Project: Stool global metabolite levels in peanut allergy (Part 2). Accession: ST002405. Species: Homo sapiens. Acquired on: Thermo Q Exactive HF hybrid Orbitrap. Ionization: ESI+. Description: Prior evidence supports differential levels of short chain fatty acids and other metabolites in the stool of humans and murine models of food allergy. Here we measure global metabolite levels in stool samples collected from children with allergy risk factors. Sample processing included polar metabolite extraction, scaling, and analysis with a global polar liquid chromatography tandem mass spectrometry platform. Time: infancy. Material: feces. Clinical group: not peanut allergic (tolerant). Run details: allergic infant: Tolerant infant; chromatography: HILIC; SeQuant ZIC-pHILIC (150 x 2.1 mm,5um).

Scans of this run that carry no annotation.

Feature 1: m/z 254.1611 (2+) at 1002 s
70.0659 | 184; 97.0766 | 18; 98.0606 | 139; 122.0966 | 28; 125.0711 | 105; 152.0322 | 26; 167.1180 | 57; 194.1290 | 84; 195.1130 | 270; 237.1339 | 33; 254.1615 | 999

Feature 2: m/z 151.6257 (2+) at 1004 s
58.0660 | 374; 59.0738 | 273; 60.0816 | 35; 74.0606 | 25; 84.0814 | 40; 114.1279 | 42; 128.6230 | 80; 151.6257 | 999

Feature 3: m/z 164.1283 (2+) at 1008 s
58.0660 | 98; 77.7132 | 8; 77.7188 | 8; 82.0144 | 36; 84.8866 | 8; 84.9376 | 9; 84.9719 | 8; 88.0764 | 47; 100.0249 | 161; 102.0918 | 63; 118.0350 | 66; 120.1020 | 79; 123.0402 | 17; 164.1282 | 999

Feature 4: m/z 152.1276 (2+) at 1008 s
57.0344 | 40; 58.0660 | 233; 59.0500 | 128; 59.0696 | 61; 59.0738 | 202; 60.0770 | 44; 69.0342 | 70; 73.0655 | 45; 74.0606 | 37; 98.0603 | 41; 99.0444 | 60; 129.1246 | 73; 134.0812 | 116; 152.1273 | 999

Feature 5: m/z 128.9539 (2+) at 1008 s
62.9826 | 227; 64.4242 | 31; 70.7050 | 39; 74.3795 | 30; 77.5092 | 30; 77.5551 | 34; 77.7796 | 33; 84.6869 | 34; 86.3715 | 31; 98.3164 | 31; 107.8934 | 44; 121.8003 | 47; 128.9538 | 999; 131.2347 | 33

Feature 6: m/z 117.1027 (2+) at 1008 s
58.0296 | 45; 59.0501 | 38; 72.0815 | 654; 74.9551 | 41; 74.9782 | 35; 75.0146 | 37; 77.9500 | 49; 78.2578 | 40; 78.2710 | 36; 81.7907 | 34; 81.8378 | 38; 85.5990 | 39; 100.0762 | 999; 117.1027 | 194

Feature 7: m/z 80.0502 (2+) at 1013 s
53.0394 | 17; 80.0502 | 999

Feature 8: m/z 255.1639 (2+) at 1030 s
70.0659 | 133; 71.0692 | 64; 98.0606 | 74; 99.0637 | 45; 123.1004 | 19; 125.0712 | 58; 126.0746 | 61; 167.1182 | 15; 168.1212 | 37; 195.1127 | 47; 195.1322 | 44; 196.1163 | 241; 238.1373 | 30; 255.1639 | 999

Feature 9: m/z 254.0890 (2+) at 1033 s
70.0659 | 509; 97.0762 | 34; 98.0605 | 354; 122.0966 | 92; 125.0711 | 330; 167.1179 | 161; 194.1287 | 190; 195.1129 | 999; 237.1345 | 99

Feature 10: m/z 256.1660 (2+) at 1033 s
70.0659 | 119; 71.0692 | 61; 98.0607 | 43; 99.0636 | 47; 100.0655 | 19; 125.0710 | 28; 126.0746 | 25; 127.0770 | 28; 169.1236 | 24; 196.1162 | 56; 196.1349 | 27; 197.1185 | 228; 239.1389 | 30; 256.1663 | 999

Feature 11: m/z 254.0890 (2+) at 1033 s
70.0659 | 636; 97.0763 | 43; 98.0605 | 427; 122.0966 | 99; 125.0711 | 399; 154.0739 | 36; 167.1177 | 185; 194.1289 | 185; 195.1127 | 999; 237.1347 | 111

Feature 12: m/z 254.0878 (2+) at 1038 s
70.0659 | 825; 80.0501 | 31; 82.0660 | 36; 97.0765 | 72; 98.0606 | 550; 122.0967 | 138; 125.0711 | 533; 154.0737 | 53; 167.1179 | 233; 194.1289 | 172; 195.1129 | 999; 237.1348 | 101

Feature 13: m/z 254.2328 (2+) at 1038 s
70.0659 | 724; 80.0501 | 31; 97.0766 | 51; 98.0605 | 448; 122.0965 | 92; 125.0711 | 416; 154.0741 | 39; 167.1178 | 202; 194.1286 | 166; 195.1129 | 999; 237.1346 | 112

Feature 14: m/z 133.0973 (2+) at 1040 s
70.0659 | 999; 116.0709 | 354

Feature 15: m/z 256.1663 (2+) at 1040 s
70.0659 | 135; 71.0692 | 66; 98.0605 | 48; 99.0639 | 47; 100.0652 | 21; 125.0712 | 36; 126.0748 | 40; 127.0772 | 22; 169.1237 | 28; 196.1160 | 62; 196.1353 | 30; 197.1184 | 239; 239.1407 | 32; 256.1661 | 999

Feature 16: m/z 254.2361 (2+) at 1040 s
70.0659 | 809; 82.0657 | 37; 97.0765 | 56; 98.0606 | 557; 99.0684 | 32; 122.0968 | 154; 125.0711 | 534; 154.0736 | 55; 167.1179 | 234; 194.1288 | 163; 195.1129 | 999; 237.1345 | 123

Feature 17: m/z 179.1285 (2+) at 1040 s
59.0739 | 84; 67.0551 | 86; 70.0661 | 337; 75.1063 | 94; 81.9316 | 88; 81.9383 | 88; 84.0814 | 999; 85.0655 | 102; 96.0817 | 133; 131.2207 | 91; 147.6127 | 464; 152.0716 | 244; 153.0480 | 103; 179.1286 | 869

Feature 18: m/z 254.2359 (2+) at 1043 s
70.0659 | 999; 80.0502 | 40; 82.0658 | 47; 97.0763 | 72; 98.0606 | 713; 122.0966 | 148; 125.0712 | 707; 154.0743 | 41; 167.1181 | 280; 194.1287 | 185; 195.1130 | 994; 237.1350 | 139

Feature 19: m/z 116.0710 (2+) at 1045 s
70.0659 | 999; 116.0710 | 269

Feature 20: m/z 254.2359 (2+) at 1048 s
70.0659 | 419; 98.0606 | 273; 122.0970 | 53; 125.0711 | 231; 167.1181 | 135; 194.1289 | 151; 195.1129 | 999; 237.1346 | 110

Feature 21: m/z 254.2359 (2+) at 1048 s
70.0659 | 677; 97.0766 | 33; 98.0606 | 444; 122.0968 | 97; 125.0712 | 434; 154.0735 | 42; 167.1181 | 195; 194.1290 | 138; 195.1130 | 999; 237.1348 | 105

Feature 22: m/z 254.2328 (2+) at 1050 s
70.0659 | 795; 82.0659 | 34; 97.0764 | 44; 98.0605 | 554; 122.0967 | 116; 125.0711 | 561; 154.0741 | 66; 167.1180 | 254; 194.1294 | 133; 195.1130 | 999; 237.1345 | 101

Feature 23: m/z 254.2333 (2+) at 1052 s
70.0659 | 452; 98.0605 | 297; 122.0965 | 70; 125.0709 | 282; 154.0738 | 33; 167.1178 | 126; 194.1285 | 164; 195.1128 | 999; 237.1345 | 103

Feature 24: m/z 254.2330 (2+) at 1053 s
70.0660 | 426; 97.0768 | 30; 98.0606 | 283; 122.0971 | 66; 125.0713 | 281; 167.1183 | 131; 194.1290 | 163; 195.1130 | 999; 237.1344 | 120

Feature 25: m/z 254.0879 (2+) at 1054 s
70.0659 | 430; 98.0606 | 284; 122.0966 | 67; 125.0712 | 267; 167.1181 | 133; 194.1290 | 160; 195.1130 | 999; 237.1347 | 105

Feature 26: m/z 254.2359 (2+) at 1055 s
70.0659 | 540; 98.0606 | 356; 122.0966 | 77; 125.0712 | 331; 154.0740 | 34; 167.1178 | 145; 194.1287 | 138; 195.1130 | 999; 237.1346 | 99

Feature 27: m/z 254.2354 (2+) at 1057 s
70.0659 | 429; 97.0768 | 38; 98.0606 | 268; 122.0964 | 72; 125.0712 | 285; 167.1179 | 110; 194.1289 | 155; 195.1130 | 999; 237.1348 | 103

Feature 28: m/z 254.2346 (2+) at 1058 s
70.0660 | 379; 98.0605 | 250; 122.0968 | 56; 125.0712 | 242; 167.1182 | 136; 194.1290 | 169; 195.1130 | 999; 237.1342 | 110

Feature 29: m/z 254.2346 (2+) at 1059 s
70.0659 | 463; 97.0766 | 37; 98.0606 | 308; 122.0966 | 74; 125.0713 | 339; 167.1180 | 155; 194.1287 | 156; 195.1130 | 999; 237.1346 | 91

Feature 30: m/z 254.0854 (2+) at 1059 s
70.0659 | 871; 82.0658 | 32; 97.0765 | 72; 98.0605 | 554; 122.0968 | 139; 125.0711 | 504; 154.0736 | 48; 167.1178 | 268; 194.1288 | 150; 195.1128 | 999; 237.1343 | 92

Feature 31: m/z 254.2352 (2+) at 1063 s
70.0659 | 721; 80.0502 | 30; 97.0766 | 46; 98.0605 | 476; 122.0967 | 98; 125.0711 | 455; 154.0737 | 40; 167.1180 | 208; 194.1286 | 160; 195.1129 | 999; 237.1345 | 102

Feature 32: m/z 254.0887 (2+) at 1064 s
70.0659 | 700; 97.0766 | 47; 98.0606 | 439; 122.0967 | 106; 125.0713 | 443; 154.0738 | 40; 167.1181 | 212; 194.1290 | 153; 195.1130 | 999; 237.1345 | 111

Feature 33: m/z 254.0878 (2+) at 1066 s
70.0659 | 573; 97.0768 | 35; 98.0606 | 388; 122.0967 | 86; 125.0712 | 393; 154.0735 | 46; 167.1180 | 176; 194.1290 | 140; 195.1130 | 999; 237.1347 | 121

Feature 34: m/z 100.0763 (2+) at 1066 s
55.0551 | 32; 56.0504 | 112; 57.0708 | 109; 72.0815 | 13; 72.1880 | 13; 75.2647 | 13; 75.2926 | 13; 78.5721 | 14; 82.0659 | 50; 82.1023 | 11; 83.0498 | 12; 83.0862 | 27; 100.0763 | 999; 107.8849 | 11

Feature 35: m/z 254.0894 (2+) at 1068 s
70.0659 | 723; 82.0658 | 34; 97.0766 | 52; 98.0606 | 489; 122.0967 | 101; 125.0712 | 449; 154.0739 | 48; 167.1180 | 225; 194.1289 | 136; 195.1129 | 999; 237.1347 | 110

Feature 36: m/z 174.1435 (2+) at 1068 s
72.0457 | 18; 72.0815 | 79; 73.0850 | 68; 78.6865 | 16; 78.7437 | 17; 113.1081 | 50; 114.0918 | 115; 114.1111 | 165; 115.0951 | 366; 116.0908 | 42; 132.1217 | 23; 157.0977 | 55; 157.1170 | 387; 174.1434 | 999

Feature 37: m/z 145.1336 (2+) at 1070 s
60.0452 | 56; 69.0706 | 114; 72.0452 | 125; 86.0971 | 999; 128.1072 | 754; 145.1336 | 747

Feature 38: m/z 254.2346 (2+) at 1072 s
70.0659 | 452; 98.0606 | 251; 122.0968 | 76; 125.0712 | 234; 167.1181 | 122; 194.1288 | 163; 195.1129 | 999; 237.1353 | 112

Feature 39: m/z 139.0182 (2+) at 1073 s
56.9657 | 999; 77.8372 | 258; 77.8596 | 176; 77.8838 | 178; 77.9260 | 179; 77.9415 | 184; 77.9724 | 179; 85.0735 | 222; 85.1696 | 198; 85.1750 | 192; 89.0789 | 190; 93.4789 | 223; 96.2235 | 176; 108.4180 | 188

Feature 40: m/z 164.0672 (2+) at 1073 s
58.0659 | 93; 82.0143 | 249; 88.0764 | 32; 100.0248 | 999; 102.0917 | 63; 118.0351 | 360; 123.0407 | 106; 141.0509 | 68

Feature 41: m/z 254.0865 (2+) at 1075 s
70.0659 | 384; 98.0605 | 258; 122.0968 | 61; 125.0711 | 238; 167.1178 | 112; 194.1288 | 137; 195.1129 | 999; 237.1349 | 103

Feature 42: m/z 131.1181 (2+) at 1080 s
60.0453 | 32; 72.0452 | 82; 72.0815 | 588; 114.0917 | 999; 131.1181 | 213

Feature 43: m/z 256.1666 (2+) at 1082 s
70.0660 | 107; 71.0693 | 49; 98.0605 | 46; 99.0636 | 36; 100.0657 | 19; 125.0712 | 35; 126.0748 | 32; 127.0765 | 20; 169.1237 | 25; 196.1161 | 67; 196.1349 | 30; 197.1187 | 257; 239.1399 | 28; 256.1664 | 999

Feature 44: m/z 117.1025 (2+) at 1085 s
56.0504 | 71; 57.0707 | 118; 100.0762 | 999; 117.1025 | 36

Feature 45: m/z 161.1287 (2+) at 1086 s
70.0659 | 938; 72.0815 | 444; 84.0814 | 652; 98.0972 | 31; 130.0864 | 999; 144.1020 | 301; 161.1284 | 319

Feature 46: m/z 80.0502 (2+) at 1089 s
53.0395 | 16; 80.0502 | 999

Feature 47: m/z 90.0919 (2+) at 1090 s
55.0551 | 999; 68.9011 | 39; 71.7992 | 32; 71.8031 | 42; 72.0815 | 323; 73.0656 | 626; 74.8885 | 41; 74.9112 | 33; 78.1766 | 47; 78.2514 | 41; 78.3467 | 35; 85.4433 | 38; 85.4709 | 33; 90.0920 | 260

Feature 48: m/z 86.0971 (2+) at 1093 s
69.0706 | 58; 69.5708 | 10; 72.4438 | 11; 72.4482 | 10; 72.5053 | 11; 72.5242 | 10; 72.5286 | 11; 75.5648 | 9; 78.9114 | 9; 78.9503 | 11; 78.9551 | 9; 78.9665 | 10; 82.5002 | 9; 86.0971 | 999

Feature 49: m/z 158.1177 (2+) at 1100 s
69.0707 | 21; 84.0814 | 52; 112.1125 | 679; 158.1176 | 999

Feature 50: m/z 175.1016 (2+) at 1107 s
69.0707 | 57; 86.0971 | 999; 112.1124 | 150; 158.1176 | 279

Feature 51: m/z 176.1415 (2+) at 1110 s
69.0708 | 47; 70.0740 | 59; 86.0972 | 713; 87.1004 | 999; 112.1124 | 51; 113.1159 | 227; 159.1212 | 444

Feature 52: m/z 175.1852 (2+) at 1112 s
69.0707 | 50; 86.0971 | 999; 112.1125 | 163; 158.1177 | 274

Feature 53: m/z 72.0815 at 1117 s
55.0551 | 7; 72.0816 | 999

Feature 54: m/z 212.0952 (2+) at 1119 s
58.0660 | 48; 59.0502 | 9; 72.0816 | 41; 88.0763 | 14; 90.0920 | 32; 123.0112 | 29; 168.0689 | 11; 212.0953 | 999

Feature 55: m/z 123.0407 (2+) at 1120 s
75.6395 | 50; 75.6786 | 52; 78.9970 | 54; 79.0492 | 50; 80.0501 | 337; 82.0146 | 254; 82.4894 | 52; 82.5352 | 51; 86.3424 | 51; 86.3653 | 52; 96.2239 | 67; 100.0248 | 999; 106.0295 | 63; 118.0355 | 352

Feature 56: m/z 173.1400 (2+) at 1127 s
60.0452 | 13; 72.0452 | 33; 72.0815 | 144; 86.0973 | 53; 113.1077 | 191; 114.0917 | 393; 115.0870 | 90; 131.1182 | 46; 156.1133 | 418; 173.1398 | 999

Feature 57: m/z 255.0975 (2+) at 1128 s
70.0659 | 137; 71.0692 | 55; 80.0502 | 58; 98.0607 | 72; 99.0637 | 51; 123.0555 | 999; 125.0712 | 56; 126.0747 | 58; 133.0495 | 38; 168.1216 | 47; 195.1127 | 55; 195.1321 | 48; 196.1162 | 281; 238.1379 | 39

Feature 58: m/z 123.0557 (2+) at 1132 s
72.0317 | 8; 75.3209 | 9; 78.0349 | 49; 78.4513 | 11; 78.5972 | 9; 80.0502 | 250; 82.0146 | 40; 82.0647 | 8; 96.0449 | 70; 99.1701 | 8; 100.0249 | 174; 106.0293 | 74; 118.0354 | 65; 123.0556 | 999

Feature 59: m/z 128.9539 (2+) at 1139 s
54.1289 | 39; 61.7740 | 30; 62.9827 | 146; 64.4189 | 32; 74.9242 | 30; 78.1453 | 31; 78.1843 | 37; 84.0814 | 54; 85.3545 | 39; 85.4685 | 32; 89.5224 | 29; 96.2320 | 31; 104.9870 | 27; 128.9537 | 999

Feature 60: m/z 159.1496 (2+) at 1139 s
57.0344 | 34; 64.4201 | 33; 69.0708 | 101; 77.7804 | 34; 77.7857 | 40; 84.9717 | 33; 85.0107 | 33; 86.0608 | 94; 86.0971 | 999; 113.1162 | 85; 142.1227 | 545; 159.1492 | 866
